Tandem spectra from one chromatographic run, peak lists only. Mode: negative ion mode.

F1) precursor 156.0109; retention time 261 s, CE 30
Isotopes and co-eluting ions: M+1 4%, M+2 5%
strong (>30%): 92.0490 156.0109
weak (<5%): 78.9718 79.9793

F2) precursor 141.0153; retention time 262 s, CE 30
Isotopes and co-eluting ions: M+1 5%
strong (>30%): 110.2335 125.6401 130.3909

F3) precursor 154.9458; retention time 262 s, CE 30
strong (>30%): 154.9458
weak (<5%): 72.9914

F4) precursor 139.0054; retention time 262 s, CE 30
strong (>30%): 96.9585 139.0058
medium (5-30%): 76.2058 91.4966 106.0576

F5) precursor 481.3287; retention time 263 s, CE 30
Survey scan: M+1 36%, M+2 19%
strong (>30%): 104.8304 167.0430 201.6209 216.4981 270.4373 352.8765 367.5478 391.2343

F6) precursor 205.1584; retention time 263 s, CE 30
strong (>30%): 205.1584
weak (<5%): 159.8286

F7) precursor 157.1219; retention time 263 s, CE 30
strong (>30%): 113.9246 157.1219
medium (5-30%): 75.0074 93.0520 98.9378

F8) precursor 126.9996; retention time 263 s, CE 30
strong (>30%): 70.0557 79.0713 89.9708 89.9948 91.1083 99.0670 109.1249 109.1327 120.0996 123.0674

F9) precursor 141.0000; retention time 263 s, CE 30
strong (>30%): 74.4866 96.7619 102.1547 118.5413

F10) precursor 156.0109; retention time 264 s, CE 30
strong (>30%): 92.0490 156.0109
weak (<5%): 78.9717 79.9796

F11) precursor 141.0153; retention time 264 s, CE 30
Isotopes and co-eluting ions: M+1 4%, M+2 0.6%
strong (>30%): 78.1598 90.8918 95.1453 112.1753

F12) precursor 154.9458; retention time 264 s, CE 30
strong (>30%): 154.9457
weak (<5%): 72.9915 87.8777

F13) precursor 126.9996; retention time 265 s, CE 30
strong (>30%): 92.8679 112.8578 118.8657

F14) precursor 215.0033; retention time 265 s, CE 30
strong (>30%): 149.1150 154.9458
medium (5-30%): 143.9993 147.0987 172.9571 196.9919
weak (<5%): 92.0487 93.0520 138.0376 139.0411 142.9962 159.0093 176.9474

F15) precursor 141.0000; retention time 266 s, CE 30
strong (>30%): 78.9086 80.0681 82.0259 89.9508 105.8681 110.9684 114.0725 120.1091

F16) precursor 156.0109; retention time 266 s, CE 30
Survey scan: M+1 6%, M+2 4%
strong (>30%): 92.0490 156.0109
weak (<5%): 78.9716 79.9796

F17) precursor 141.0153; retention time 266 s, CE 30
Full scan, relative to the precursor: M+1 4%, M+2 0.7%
strong (>30%): 90.2032 114.7843 115.6513 141.0163

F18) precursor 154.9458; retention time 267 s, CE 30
strong (>30%): 154.9458
weak (<5%): 72.9913 84.3065 101.4886

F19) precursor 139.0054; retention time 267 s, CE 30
strong (>30%): 96.9584 139.0050
medium (5-30%): 80.2136

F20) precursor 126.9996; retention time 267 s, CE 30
strong (>30%): 74.2182 95.8818 103.1713 110.8047 120.7413

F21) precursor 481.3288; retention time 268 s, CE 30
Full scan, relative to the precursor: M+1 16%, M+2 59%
strong (>30%): 150.8648 203.2320 350.3261 370.9081 391.2333 462.8890

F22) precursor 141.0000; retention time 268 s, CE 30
strong (>30%): 75.8252 94.6605 95.9682 98.2586 103.6287 104.5084 122.6102

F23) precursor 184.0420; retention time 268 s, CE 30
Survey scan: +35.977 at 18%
strong (>30%): 184.0420
medium (5-30%): 166.0318
weak (<5%): 76.9686 107.0830 164.8336

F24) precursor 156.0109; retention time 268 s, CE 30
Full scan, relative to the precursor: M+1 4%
strong (>30%): 92.0490 156.0109
weak (<5%): 78.9719 79.9793

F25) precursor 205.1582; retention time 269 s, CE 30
strong (>30%): 205.1586
weak (<5%): 109.9561 161.9833 189.2157

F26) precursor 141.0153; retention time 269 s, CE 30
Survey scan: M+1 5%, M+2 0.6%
strong (>30%): 107.9397 126.9126 141.0175

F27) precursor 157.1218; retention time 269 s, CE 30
strong (>30%): 113.9246 157.1220
medium (5-30%): 93.0524 98.9376
weak (<5%): 75.0073 96.9746 113.0959 116.8484

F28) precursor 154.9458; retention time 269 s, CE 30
strong (>30%): 154.9457
weak (<5%): 72.9914 77.9924

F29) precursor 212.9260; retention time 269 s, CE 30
strong (>30%): 147.0993 149.1150
medium (5-30%): 92.0488 93.0523 136.0419 137.0461 140.9999 142.0033 148.1115 156.0111 157.0149

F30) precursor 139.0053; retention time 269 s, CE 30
strong (>30%): 96.9584 139.0058
medium (5-30%): 85.3443 119.3362

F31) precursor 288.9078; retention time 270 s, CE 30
strong (>30%): 232.9235 234.9200
weak (<5%): 108.8551 109.0015 202.8253 214.9118

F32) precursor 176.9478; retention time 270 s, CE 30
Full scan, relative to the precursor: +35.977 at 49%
strong (>30%): 156.9414
medium (5-30%): 94.9790 158.9384 176.9486

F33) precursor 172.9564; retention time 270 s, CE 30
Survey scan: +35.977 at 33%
strong (>30%): 154.9458
medium (5-30%): 172.9564

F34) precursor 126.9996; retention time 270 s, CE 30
strong (>30%): 98.3592 109.3752

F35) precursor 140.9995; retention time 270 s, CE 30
strong (>30%): 80.6732 127.8854 138.8537

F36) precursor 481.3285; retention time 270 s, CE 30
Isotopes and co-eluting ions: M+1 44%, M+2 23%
strong (>30%): 172.9957 203.2188 391.2336 429.2640

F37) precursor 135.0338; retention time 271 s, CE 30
strong (>30%): 87.2350 99.0248 102.5068

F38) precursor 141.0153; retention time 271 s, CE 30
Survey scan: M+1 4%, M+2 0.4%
strong (>30%): 70.4100 71.7771 85.6194 99.9549

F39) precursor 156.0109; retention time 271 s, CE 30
strong (>30%): 92.0489 156.0109
weak (<5%): 78.9716 79.9795

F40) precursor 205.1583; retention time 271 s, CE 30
strong (>30%): 205.1585
weak (<5%): 89.1138 203.2141

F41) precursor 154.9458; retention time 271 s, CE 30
strong (>30%): 154.9458
weak (<5%): 72.9914 106.8053 118.4360 120.6465

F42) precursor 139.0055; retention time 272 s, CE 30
strong (>30%): 96.9585
medium (5-30%): 88.9533 102.1636 139.0056

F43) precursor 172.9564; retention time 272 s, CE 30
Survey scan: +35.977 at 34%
strong (>30%): 154.9458
medium (5-30%): 172.9564

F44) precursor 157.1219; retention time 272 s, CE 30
strong (>30%): 113.9246 157.1218
medium (5-30%): 75.0072 93.0527 98.9377
weak (<5%): 113.0959 122.1595

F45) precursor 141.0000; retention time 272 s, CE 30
strong (>30%): 134.1667

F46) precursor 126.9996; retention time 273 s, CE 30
strong (>30%): 126.9037

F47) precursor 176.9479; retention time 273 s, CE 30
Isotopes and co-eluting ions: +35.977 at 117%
strong (>30%): 156.9414
medium (5-30%): 94.9789 158.9376 176.9475
weak (<5%): 174.9520

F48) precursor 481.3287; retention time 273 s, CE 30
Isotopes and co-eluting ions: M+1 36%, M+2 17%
strong (>30%): 101.1119 103.1335 203.2198 420.7122 436.0553

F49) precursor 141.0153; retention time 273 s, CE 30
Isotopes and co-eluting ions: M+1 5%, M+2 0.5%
strong (>30%): 91.0081

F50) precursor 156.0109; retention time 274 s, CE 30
strong (>30%): 92.0490 156.0110
weak (<5%): 78.9720 79.9795

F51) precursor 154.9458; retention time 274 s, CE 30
strong (>30%): 154.9458
weak (<5%): 72.9915 115.9860

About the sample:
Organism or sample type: Homo sapiens
MS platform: Thermo Q Exactive Plus Orbitrap
Study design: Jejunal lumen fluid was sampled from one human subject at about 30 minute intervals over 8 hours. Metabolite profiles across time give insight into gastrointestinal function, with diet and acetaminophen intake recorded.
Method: CSH, negative mode
Material: jejunum lumen supernatant
Time: time point 1
Run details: factor: Time point 1
Data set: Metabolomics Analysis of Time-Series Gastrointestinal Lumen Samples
